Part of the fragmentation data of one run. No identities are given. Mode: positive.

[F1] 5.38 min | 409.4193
<peaks>
[103.056,71.2]
[121.099,67.8]
[131.073,89.9]
[169.100,81.3]
[199.145,72.9]
[331.160,91.5]
[332.117,81.3]
[334.005,81.3]
[343.218,74.6]
[357.704,96.6]
[390.235,69.5]
[391.252,72.9]
[391.305,74.6]
[392.250,74.6]
[396.799,86.5]
[407.249,100.0]
[407.288,69.5]
[407.362,93.2]
</peaks>

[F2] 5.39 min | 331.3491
<peaks>
[95.074,69.7]
[109.099,81.8]
[125.066,60.6]
[149.075,92.4]
[152.938,74.2]
[168.976,65.1]
[172.097,68.1]
[195.136,87.9]
[215.114,71.2]
[239.156,66.6]
[243.080,66.6]
[244.052,66.6]
[245.076,69.7]
[261.748,63.6]
[269.265,78.8]
[270.149,100.0]
[296.292,62.1]
[329.049,72.7]
</peaks>

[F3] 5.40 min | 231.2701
<peaks>
[111.076,48.8]
[117.936,29.1]
[134.991,19.2]
[139.076,27.9]
[142.122,20.3]
[143.101,19.2]
[158.125,32.6]
[158.966,20.9]
[166.184,36.6]
[184.958,25.6]
[185.114,100.0]
[186.118,25.0]
[192.011,25.6]
[194.054,22.1]
[203.123,62.2]
[204.127,51.8]
[219.019,19.8]
[229.269,22.7]
</peaks>

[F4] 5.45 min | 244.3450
<peaks>
[77.106,35.8]
[98.973,46.3]
[105.989,43.1]
[109.099,35.8]
[124.988,41.0]
[131.114,40.0]
[137.994,35.8]
[142.117,47.4]
[153.123,38.9]
[183.170,47.4]
[192.080,61.0]
[203.079,44.2]
[215.087,45.2]
[225.187,52.6]
[226.214,100.0]
[227.198,76.9]
[231.988,40.0]
[242.280,43.1]
</peaks>

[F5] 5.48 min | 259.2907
<peaks>
[102.087,59.6]
[130.998,40.4]
[161.096,80.7]
[168.023,70.2]
[179.113,77.2]
[191.204,100.0]
[216.180,89.5]
[223.047,75.4]
[225.064,91.2]
[243.198,49.1]
[244.214,61.4]
[257.251,80.7]
</peaks>

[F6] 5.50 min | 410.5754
<peaks>
[147.084,69.4]
[177.158,69.4]
[182.799,100.0]
[219.204,62.5]
[229.157,58.3]
[241.142,62.5]
[254.044,56.9]
[255.117,59.7]
[303.109,59.7]
[307.148,72.2]
[309.048,69.4]
[315.232,55.5]
[338.354,66.7]
[344.177,70.8]
[389.162,55.5]
[393.342,59.7]
[394.199,62.5]
[409.069,82.0]
</peaks>

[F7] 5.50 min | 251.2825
<peaks>
[129.065,78.8]
[131.000,67.3]
[138.024,65.4]
[139.078,80.8]
[165.922,78.8]
[167.072,92.3]
[176.058,53.8]
[177.164,78.8]
[194.001,63.4]
[208.172,78.8]
[217.188,73.1]
[218.118,100.0]
[249.155,98.1]
[249.214,71.1]
</peaks>

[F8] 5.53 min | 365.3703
<peaks>
[153.034,57.7]
[164.975,45.8]
[191.118,89.8]
[235.133,79.7]
[239.165,57.7]
[264.233,55.9]
[285.285,50.9]
[296.049,67.8]
[297.115,100.0]
[300.148,74.6]
[300.741,55.9]
[317.075,67.8]
[325.119,66.1]
[345.278,79.7]
[349.193,52.6]
[363.158,61.0]
[363.180,83.1]
[363.216,72.9]
</peaks>

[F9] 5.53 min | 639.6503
<peaks>
[109.105,65.7]
[131.073,71.2]
[145.074,67.1]
[177.108,80.8]
[196.085,89.0]
[230.020,100.0]
[249.230,72.6]
[271.108,68.5]
[277.193,64.4]
[292.159,78.1]
[300.284,79.4]
[433.258,72.6]
[439.238,68.5]
[469.247,84.9]
[521.316,73.9]
[608.872,89.0]
[621.298,69.8]
[637.366,67.1]
</peaks>

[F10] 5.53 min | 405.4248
<peaks>
[111.116,100.0]
[136.070,88.0]
[155.104,76.0]
[173.074,72.0]
[221.076,84.0]
[249.139,78.0]
[255.235,82.0]
[257.152,92.0]
[291.126,80.0]
[303.196,98.0]
[337.096,84.0]
[364.202,92.0]
[397.223,96.0]
[401.060,80.0]
[403.090,72.0]
[403.202,98.0]
[403.242,68.0]
[403.282,84.0]
</peaks>

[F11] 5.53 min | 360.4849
<peaks>
[95.082,70.1]
[110.976,59.7]
[141.059,100.0]
[149.131,70.1]
[163.074,61.2]
[171.145,65.7]
[179.100,74.6]
[213.163,70.1]
[230.137,92.5]
[232.076,82.1]
[266.973,58.2]
[305.021,64.2]
[316.742,67.2]
[321.970,65.7]
[325.226,64.2]
[325.274,58.2]
[341.171,65.7]
[341.303,79.1]
</peaks>

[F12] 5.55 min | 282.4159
<peaks>
[100.019,30.2]
[105.069,26.5]
[113.063,22.2]
[171.067,24.1]
[181.046,23.5]
[199.008,24.1]
[211.206,30.8]
[219.172,22.2]
[241.804,23.5]
[243.083,34.6]
[252.269,100.0]
[253.272,29.6]
[257.248,25.9]
[259.868,28.4]
[264.265,55.6]
[265.253,22.2]
[279.238,24.1]
[280.226,21.0]
</peaks>

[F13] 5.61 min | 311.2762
<peaks>
[95.086,41.5]
[105.033,42.5]
[107.084,41.5]
[116.948,53.2]
[123.082,57.5]
[139.071,43.6]
[139.092,61.7]
[139.114,61.7]
[142.939,90.4]
[159.079,44.7]
[173.030,56.4]
[189.042,44.7]
[211.085,58.5]
[218.874,58.5]
[237.212,46.8]
[267.132,48.9]
[293.212,100.0]
[309.202,73.4]
</peaks>

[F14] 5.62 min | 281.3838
<peaks>
[91.013,82.2]
[95.088,70.9]
[99.991,72.5]
[101.936,48.4]
[138.015,38.7]
[141.120,14.5]
[167.106,58.0]
[181.121,62.9]
[203.173,87.1]
[211.169,61.3]
[233.187,56.4]
[235.209,58.0]
[243.232,100.0]
[253.271,77.4]
[266.184,85.4]
[279.088,85.4]
[279.199,69.3]
</peaks>

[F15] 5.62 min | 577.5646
<peaks>
[131.080,11.7]
[146.094,11.5]
[177.015,16.0]
[245.141,14.0]
[261.114,12.0]
[305.167,13.0]
[311.124,100.0]
[311.161,12.5]
[312.126,31.2]
[334.206,12.2]
[351.129,16.0]
[370.280,12.7]
[398.188,13.0]
[403.074,12.0]
[405.235,13.7]
[519.459,12.2]
[520.389,12.0]
[569.309,13.7]
</peaks>

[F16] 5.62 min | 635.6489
<peaks>
[117.064,72.9]
[131.068,93.3]
[146.092,100.0]
[150.090,79.7]
[152.078,95.0]
[154.161,86.5]
[221.162,93.3]
[237.096,78.0]
[245.145,83.1]
[289.143,81.4]
[316.325,81.4]
[431.289,96.6]
[544.345,76.3]
[545.264,86.5]
[581.307,83.1]
[593.244,96.6]
[594.285,78.0]
[596.309,74.6]
</peaks>

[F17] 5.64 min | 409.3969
<peaks>
[149.131,51.8]
[200.932,55.3]
[202.127,51.8]
[219.979,57.6]
[242.928,51.8]
[259.073,52.9]
[277.133,50.6]
[284.882,51.8]
[291.194,49.4]
[311.140,60.0]
[313.172,71.8]
[314.384,62.4]
[351.178,57.6]
[366.099,51.8]
[402.355,61.2]
[407.192,100.0]
[407.237,71.8]
[407.316,49.4]
</peaks>

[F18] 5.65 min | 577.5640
<peaks>
[124.117,23.8]
[141.092,23.8]
[144.112,25.4]
[168.924,27.5]
[206.770,26.5]
[235.139,25.9]
[263.935,33.9]
[266.820,25.9]
[269.174,28.1]
[278.211,24.9]
[311.077,24.9]
[311.124,100.0]
[313.130,32.3]
[344.786,30.2]
[404.250,25.4]
[421.252,27.5]
[433.237,29.1]
[564.632,30.7]
</peaks>

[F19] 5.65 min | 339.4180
<peaks>
[137.098,43.8]
[206.916,43.0]
[235.130,33.1]
[246.195,39.7]
[251.065,33.1]
[275.199,35.5]
[290.047,49.6]
[293.183,44.6]
[293.211,34.7]
[299.172,58.7]
[320.197,33.9]
[323.124,40.5]
[323.184,33.9]
[337.065,52.9]
[337.108,100.0]
[337.158,42.1]
[337.191,79.3]
[337.232,33.9]
</peaks>

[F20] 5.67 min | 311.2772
<peaks>
[142.937,100.0]
[147.116,35.2]
[151.108,41.0]
[158.961,49.5]
[162.100,50.5]
[179.148,36.2]
[208.037,37.2]
[220.210,39.1]
[221.031,38.1]
[251.238,49.5]
[268.268,40.0]
[289.099,44.8]
[293.209,44.8]
[295.241,51.5]
[296.297,41.0]
[309.128,34.3]
[309.165,45.7]
[309.198,42.9]
</peaks>

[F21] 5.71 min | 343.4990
<peaks>
[156.838,7.8]
[168.108,7.3]
[169.844,9.2]
[175.882,7.5]
[215.178,8.9]
[240.228,8.0]
[255.231,47.1]
[256.234,15.5]
[282.277,100.0]
[283.280,24.4]
[284.137,9.6]
[285.127,7.5]
[305.105,7.7]
[310.186,9.8]
[311.200,7.5]
[326.305,21.8]
[339.857,7.7]
[341.263,7.7]
</peaks>

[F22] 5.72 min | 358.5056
<peaks>
[109.064,21.3]
[125.086,22.8]
[147.085,28.9]
[170.127,22.8]
[213.145,23.7]
[226.006,25.1]
[238.240,25.1]
[297.204,25.6]
[301.179,28.4]
[322.075,24.6]
[322.310,100.0]
[323.320,41.2]
[338.124,26.5]
[340.286,26.5]
[340.320,30.8]
[341.287,24.6]
[341.333,27.0]
[356.080,21.8]
</peaks>

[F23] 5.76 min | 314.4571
<peaks>
[105.070,8.5]
[139.826,10.5]
[145.100,11.5]
[163.143,7.3]
[191.036,9.2]
[199.047,8.1]
[251.194,7.9]
[253.179,7.3]
[266.281,9.8]
[267.295,13.0]
[278.284,8.1]
[280.239,10.7]
[296.035,7.5]
[296.291,100.0]
[297.295,15.6]
[298.292,8.8]
[300.748,7.5]
[312.264,7.3]
</peaks>

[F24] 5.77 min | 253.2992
<peaks>
[91.061,80.3]
[107.090,100.0]
[125.021,53.5]
[135.097,25.3]
[189.888,43.7]
[191.176,45.1]
[193.195,67.6]
[197.168,76.1]
[198.004,60.5]
[206.107,80.3]
[217.195,63.4]
[230.077,45.1]
[235.206,63.4]
[237.175,49.3]
[237.224,36.6]
[245.107,66.2]
[251.156,53.5]
[251.210,59.1]
</peaks>

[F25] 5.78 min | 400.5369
<peaks>
[107.084,29.7]
[109.064,23.6]
[193.015,26.4]
[231.025,25.3]
[237.114,26.4]
[245.068,24.2]
[267.158,24.2]
[281.246,100.0]
[282.249,48.9]
[325.094,29.7]
[343.225,24.7]
[343.741,26.9]
[357.158,30.2]
[358.159,30.2]
[359.169,26.9]
[380.376,28.0]
[382.782,25.3]
[398.326,26.9]
</peaks>

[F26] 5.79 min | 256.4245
<peaks>
[92.873,65.1]
[105.072,68.3]
[109.101,63.5]
[126.116,87.3]
[130.998,65.1]
[139.117,100.0]
[158.959,79.4]
[193.199,77.8]
[203.187,68.3]
[204.178,66.6]
[213.107,87.3]
[219.227,79.4]
[220.215,81.0]
[221.188,82.6]
[225.106,74.6]
[237.218,77.8]
[239.196,79.4]
[240.209,71.4]
</peaks>

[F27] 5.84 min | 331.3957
<peaks>
[94.904,25.9]
[139.132,22.8]
[155.111,27.0]
[157.098,27.5]
[160.112,26.5]
[222.154,24.3]
[234.100,34.4]
[259.006,21.2]
[271.199,100.0]
[272.883,30.7]
[279.271,28.6]
[283.262,21.7]
[288.122,24.9]
[288.169,23.3]
[292.240,32.8]
[311.256,28.6]
[315.684,26.5]
[329.201,20.6]
</peaks>

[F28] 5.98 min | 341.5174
<peaks>
[105.940,73.3]
[106.053,85.0]
[163.073,81.7]
[246.145,51.7]
[275.202,75.0]
[280.163,78.3]
[281.186,71.7]
[281.209,63.3]
[296.307,80.0]
[298.206,81.7]
[300.161,78.3]
[311.709,70.0]
[318.739,66.7]
[327.070,78.3]
[337.121,95.0]
[339.214,100.0]
[339.284,78.3]
[339.339,60.0]
</peaks>

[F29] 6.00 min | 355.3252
<peaks>
[109.101,18.7]
[122.945,20.7]
[142.937,29.7]
[159.016,23.8]
[169.188,19.1]
[185.039,20.3]
[267.152,20.7]
[273.847,22.3]
[291.166,23.0]
[293.241,19.5]
[296.292,40.2]
[297.296,18.0]
[313.178,100.0]
[314.181,44.1]
[315.172,31.6]
[331.189,26.6]
[332.198,21.1]
[352.761,18.4]
</peaks>

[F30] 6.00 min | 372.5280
<peaks>
[148.138,27.0]
[165.123,28.1]
[172.008,27.5]
[201.003,28.1]
[207.111,29.9]
[216.165,25.1]
[253.150,38.9]
[253.214,88.0]
[281.246,28.7]
[282.279,41.3]
[290.193,34.7]
[326.168,27.0]
[330.111,26.3]
[336.317,44.3]
[354.332,51.5]
[355.250,26.3]
[356.312,35.9]
[370.334,100.0]
</peaks>

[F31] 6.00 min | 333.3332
<peaks>
[96.090,32.0]
[109.120,29.5]
[128.061,35.3]
[153.091,30.3]
[204.178,45.9]
[209.051,30.3]
[223.024,51.7]
[232.213,38.5]
[236.199,29.5]
[253.211,100.0]
[286.180,28.7]
[293.207,28.7]
[294.165,27.1]
[298.172,41.8]
[308.167,37.7]
[314.190,39.4]
[331.102,36.9]
[331.184,65.6]
</peaks>

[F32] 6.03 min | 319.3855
<peaks>
[89.038,38.7]
[153.122,69.4]
[159.114,67.8]
[175.146,69.4]
[193.010,69.4]
[198.026,53.2]
[207.174,61.3]
[209.192,80.7]
[213.162,58.1]
[224.160,62.9]
[255.234,40.3]
[273.185,90.4]
[284.143,98.4]
[299.308,56.5]
[302.102,43.6]
[317.170,69.4]
[317.220,100.0]
[317.323,58.1]
</peaks>

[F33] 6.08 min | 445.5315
<peaks>
[146.070,73.5]
[148.992,63.3]
[221.191,67.7]
[228.101,85.3]
[259.156,72.1]
[274.153,76.5]
[283.285,61.8]
[320.193,85.3]
[324.276,69.2]
[365.099,61.8]
[383.300,67.7]
[387.110,67.7]
[391.190,82.4]
[429.303,66.2]
[443.208,75.0]
[443.257,100.0]
[443.335,63.3]
[443.728,72.1]
</peaks>

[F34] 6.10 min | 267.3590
<peaks>
[107.086,39.2]
[126.870,45.1]
[131.084,46.1]
[141.167,41.2]
[146.111,40.2]
[153.088,52.0]
[160.131,89.2]
[163.196,52.0]
[172.026,45.1]
[172.899,62.7]
[176.122,40.2]
[185.152,40.2]
[231.208,45.1]
[249.183,40.2]
[253.061,50.0]
[265.142,100.0]
[265.180,98.0]
[265.213,51.0]
</peaks>

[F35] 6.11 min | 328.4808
<peaks>
[109.107,3.7]
[172.104,3.7]
[178.161,4.0]
[195.122,3.7]
[237.218,4.3]
[270.149,3.9]
[271.219,4.2]
[280.296,8.2]
[281.304,11.1]
[286.279,4.0]
[287.018,4.0]
[289.183,4.3]
[292.295,4.2]
[293.289,4.5]
[310.309,100.0]
[311.312,45.2]
[312.321,4.0]
[313.186,3.8]
</peaks>

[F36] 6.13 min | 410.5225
<peaks>
[119.047,64.6]
[123.113,59.8]
[133.076,100.0]
[158.966,56.1]
[173.132,54.9]
[235.166,56.1]
[237.142,52.4]
[253.185,56.1]
[262.266,53.6]
[293.207,52.4]
[308.289,50.0]
[349.256,52.4]
[363.181,74.4]
[371.142,50.0]
[371.167,57.3]
[387.147,50.0]
[392.167,62.2]
[396.331,56.1]
</peaks>

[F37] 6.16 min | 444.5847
<peaks>
[144.097,65.7]
[147.074,79.1]
[186.122,74.6]
[225.159,85.0]
[227.086,59.7]
[269.161,80.6]
[289.210,71.6]
[298.175,85.0]
[300.968,61.2]
[339.181,74.6]
[365.117,67.2]
[365.144,100.0]
[400.158,83.5]
[410.796,71.6]
[419.244,65.7]
[434.753,61.2]
[436.248,74.6]
[442.308,65.7]
</peaks>

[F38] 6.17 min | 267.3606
<peaks>
[109.104,29.2]
[112.925,31.1]
[136.128,30.4]
[139.144,31.1]
[146.115,61.5]
[152.112,36.6]
[160.131,100.0]
[161.131,50.9]
[175.143,42.8]
[184.952,34.8]
[191.140,29.2]
[215.176,31.1]
[233.188,45.3]
[243.135,37.3]
[243.241,32.3]
[251.199,51.5]
[251.231,34.8]
[265.119,32.3]
</peaks>

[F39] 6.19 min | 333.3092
<peaks>
[106.051,42.4]
[109.101,53.5]
[117.071,38.4]
[127.105,49.5]
[189.158,43.4]
[206.066,54.5]
[222.890,43.4]
[228.020,39.4]
[240.243,42.4]
[242.048,37.4]
[257.075,38.4]
[273.162,37.4]
[277.070,60.6]
[289.149,37.4]
[289.179,44.5]
[317.209,37.4]
[327.667,41.4]
[331.182,100.0]
</peaks>

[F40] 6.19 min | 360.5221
<peaks>
[131.002,91.1]
[177.068,66.1]
[182.073,62.5]
[299.165,71.4]
[299.189,78.6]
[307.200,75.0]
[309.044,98.2]
[314.715,71.4]
[319.183,71.4]
[325.326,66.1]
[325.984,87.5]
[331.127,89.3]
[336.084,100.0]
[340.355,62.5]
[342.336,78.6]
[343.309,69.7]
[345.195,85.7]
[358.343,69.7]
</peaks>

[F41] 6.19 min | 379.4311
<peaks>
[135.115,69.5]
[221.111,67.8]
[241.212,69.5]
[274.130,69.5]
[281.132,54.2]
[281.169,66.1]
[295.169,88.1]
[298.237,55.9]
[298.268,62.7]
[311.164,64.4]
[311.238,78.0]
[322.233,66.1]
[322.294,100.0]
[335.165,66.1]
[336.168,79.7]
[347.254,76.3]
[377.195,78.0]
[377.228,54.2]
</peaks>

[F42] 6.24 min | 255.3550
<peaks>
[111.118,33.6]
[115.069,38.8]
[121.103,34.3]
[125.101,42.5]
[135.116,100.0]
[139.109,34.3]
[141.127,35.8]
[153.127,34.3]
[154.158,34.3]
[160.133,37.3]
[163.145,33.6]
[175.083,35.1]
[195.206,33.6]
[213.075,34.3]
[214.082,49.2]
[219.207,64.9]
[220.260,39.6]
[238.221,37.3]
</peaks>

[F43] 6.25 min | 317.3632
<peaks>
[110.045,56.6]
[125.105,71.1]
[135.004,51.3]
[149.055,56.6]
[170.893,47.4]
[184.033,57.9]
[191.177,51.3]
[209.189,60.5]
[271.219,55.3]
[273.179,53.9]
[283.223,52.6]
[295.163,67.1]
[298.155,76.3]
[298.308,50.0]
[301.179,73.7]
[315.102,57.9]
[315.223,100.0]
[315.274,42.1]
</peaks>

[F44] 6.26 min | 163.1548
<peaks>
[82.907,15.7]
[83.066,17.7]
[105.033,100.0]
[106.039,22.1]
[107.092,22.1]
[131.062,19.1]
[145.045,16.7]
[149.120,22.5]
[152.894,5.9]
[161.107,36.8]
</peaks>

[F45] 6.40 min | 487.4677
<peaks>
[142.938,63.6]
[193.121,49.5]
[222.972,82.8]
[223.973,54.6]
[265.020,50.5]
[322.896,53.5]
[329.189,54.6]
[342.684,66.7]
[365.144,63.6]
[383.155,58.6]
[406.169,62.6]
[419.185,59.6]
[425.187,59.6]
[431.479,56.5]
[447.855,48.5]
[485.278,49.5]
[485.313,100.0]
[485.359,68.7]
</peaks>

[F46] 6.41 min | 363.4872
<peaks>
[133.084,83.6]
[144.923,69.1]
[151.013,76.3]
[157.120,72.7]
[162.138,76.3]
[165.086,74.5]
[169.191,70.9]
[213.218,100.0]
[235.127,74.5]
[250.158,61.8]
[265.068,56.4]
[289.018,89.1]
[302.199,85.5]
[320.223,87.3]
[325.328,81.8]
[334.206,89.1]
[356.144,81.8]
[361.234,81.8]
</peaks>

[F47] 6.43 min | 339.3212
<peaks>
[97.066,39.8]
[128.981,57.9]
[142.940,100.0]
[153.150,39.8]
[172.108,47.7]
[185.017,51.1]
[186.969,56.8]
[211.192,45.5]
[212.148,43.2]
[239.231,37.5]
[261.044,47.7]
[262.170,62.5]
[279.162,45.5]
[307.159,50.0]
[316.138,38.7]
[322.316,53.4]
[323.243,60.2]
[324.323,40.9]
</peaks>

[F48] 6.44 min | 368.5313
<peaks>
[109.101,26.2]
[143.111,23.8]
[193.085,32.3]
[211.132,25.0]
[211.198,32.9]
[232.062,24.4]
[239.126,23.8]
[239.151,23.2]
[257.140,36.6]
[268.256,24.4]
[303.145,31.7]
[327.196,95.7]
[328.197,23.2]
[330.672,23.8]
[340.900,23.8]
[345.206,100.0]
[350.329,24.4]
[366.138,26.8]
</peaks>

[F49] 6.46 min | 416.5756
<peaks>
[137.971,9.1]
[147.872,10.0]
[167.088,9.3]
[192.099,12.3]
[233.227,10.6]
[287.144,9.6]
[289.137,8.8]
[297.275,100.0]
[298.283,27.9]
[299.281,13.0]
[319.088,8.4]
[325.339,9.8]
[355.232,10.6]
[367.228,11.3]
[370.174,9.6]
[403.774,9.0]
[413.484,8.6]
[414.360,14.2]
</peaks>

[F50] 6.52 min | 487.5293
<peaks>
[97.099,27.1]
[113.135,26.0]
[136.105,30.2]
[165.091,24.5]
[210.141,29.7]
[222.971,24.5]
[239.145,44.3]
[240.154,41.7]
[242.204,27.6]
[305.252,29.2]
[391.204,31.2]
[399.198,32.3]
[407.334,100.0]
[408.341,79.7]
[484.593,28.6]
[485.283,45.3]
[485.787,43.2]
[485.960,28.6]
</peaks>

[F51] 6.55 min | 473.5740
<peaks>
[103.057,62.9]
[145.017,72.9]
[157.098,80.0]
[163.001,100.0]
[210.118,75.7]
[254.131,71.4]
[300.263,62.9]
[337.233,77.1]
[375.227,71.4]
[379.944,98.6]
[415.231,72.9]
[419.879,78.6]
[430.217,75.7]
[451.139,67.2]
[451.942,67.2]
[456.433,65.7]
[471.343,75.7]
[471.376,77.1]
</peaks>

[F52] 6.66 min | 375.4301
<peaks>
[96.042,65.9]
[96.073,76.8]
[99.042,52.4]
[121.075,48.8]
[127.095,58.5]
[149.088,47.5]
[151.104,42.7]
[169.801,56.1]
[201.137,47.5]
[220.031,43.9]
[266.286,48.8]
[284.270,46.3]
[287.159,71.9]
[293.114,47.5]
[308.145,50.0]
[315.008,53.7]
[365.695,51.2]
[373.191,100.0]
</peaks>

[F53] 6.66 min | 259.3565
<peaks>
[102.091,14.9]
[109.100,15.7]
[129.112,53.8]
[138.118,100.0]
[142.120,24.2]
[160.131,22.8]
[163.032,13.5]
[187.975,13.9]
[199.180,21.0]
[200.181,16.0]
[201.126,16.4]
[207.207,17.8]
[221.142,13.5]
[223.045,16.0]
[225.222,50.5]
[240.134,15.3]
[257.095,15.3]
[257.243,15.3]
</peaks>

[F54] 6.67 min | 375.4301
<peaks>
[114.886,75.9]
[160.156,63.0]
[213.929,85.2]
[223.059,66.7]
[281.245,77.8]
[286.111,75.9]
[302.866,68.5]
[307.761,64.8]
[314.825,70.4]
[322.240,70.4]
[325.208,81.5]
[353.141,70.4]
[355.283,66.7]
[365.779,66.7]
[372.346,68.5]
[372.384,64.8]
[373.337,70.4]
[373.741,100.0]
</peaks>

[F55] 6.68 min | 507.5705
<peaks>
[121.076,73.9]
[141.050,63.1]
[145.104,54.3]
[187.108,53.3]
[188.103,52.2]
[221.128,51.1]
[223.135,65.2]
[232.130,56.5]
[243.125,52.2]
[247.864,51.1]
[271.976,53.3]
[309.194,52.2]
[360.961,53.3]
[417.212,53.3]
[421.214,70.7]
[449.780,79.3]
[489.359,58.7]
[505.294,100.0]
</peaks>

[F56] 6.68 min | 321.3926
<peaks>
[109.065,18.0]
[118.159,25.1]
[137.096,21.0]
[188.953,16.4]
[203.083,21.5]
[213.039,25.6]
[223.055,17.4]
[252.074,19.0]
[261.184,20.5]
[265.815,19.0]
[277.222,20.5]
[281.198,27.7]
[287.203,23.6]
[297.168,22.6]
[305.180,27.7]
[311.142,25.1]
[319.225,100.0]
[319.264,23.1]
</peaks>

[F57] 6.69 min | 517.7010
<peaks>
[102.102,39.7]
[109.102,71.7]
[144.080,32.6]
[160.132,100.0]
[160.153,32.6]
[211.066,37.6]
[223.130,42.6]
[245.810,36.9]
[276.153,46.8]
[291.196,35.5]
[337.106,37.6]
[351.979,39.0]
[384.349,72.4]
[399.223,33.3]
[407.195,36.9]
[514.301,70.9]
[515.364,44.7]
[515.651,45.4]
</peaks>

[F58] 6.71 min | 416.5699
<peaks>
[114.085,100.0]
[121.099,51.5]
[132.102,99.0]
[139.032,44.5]
[149.030,44.5]
[208.984,44.5]
[262.149,54.6]
[265.141,48.5]
[279.223,45.5]
[298.215,51.5]
[311.291,65.7]
[356.202,60.6]
[357.194,75.8]
[377.211,49.5]
[397.301,88.9]
[408.022,52.5]
[414.212,71.7]
[414.288,50.5]
</peaks>

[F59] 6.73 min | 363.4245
<peaks>
[95.089,96.2]
[146.023,83.0]
[148.940,62.3]
[184.999,73.6]
[225.116,83.0]
[251.089,94.3]
[260.724,83.0]
[283.117,90.5]
[299.133,77.3]
[301.122,62.3]
[322.146,71.7]
[323.197,75.4]
[325.187,79.2]
[343.282,58.5]
[345.242,62.3]
[347.398,98.1]
[352.083,62.3]
[361.229,100.0]
</peaks>

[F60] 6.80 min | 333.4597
<peaks>
[110.970,16.2]
[151.106,12.5]
[167.998,27.2]
[215.147,18.4]
[217.092,23.5]
[227.199,18.4]
[228.057,22.1]
[266.974,35.3]
[271.171,24.3]
[293.205,14.7]
[295.221,37.5]
[303.104,31.6]
[309.686,19.1]
[313.212,23.5]
[314.273,25.0]
[331.095,26.5]
[331.223,100.0]
[331.256,30.2]
</peaks>

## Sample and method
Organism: Homo sapiens
Instrument: maXis
Preparation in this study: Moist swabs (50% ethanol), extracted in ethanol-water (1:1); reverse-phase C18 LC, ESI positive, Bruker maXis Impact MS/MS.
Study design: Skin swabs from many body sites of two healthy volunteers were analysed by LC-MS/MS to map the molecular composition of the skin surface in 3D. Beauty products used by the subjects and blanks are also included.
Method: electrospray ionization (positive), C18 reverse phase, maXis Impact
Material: skin swab
Clinical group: healthy
Extract: ethanol-water (1:1)
Title: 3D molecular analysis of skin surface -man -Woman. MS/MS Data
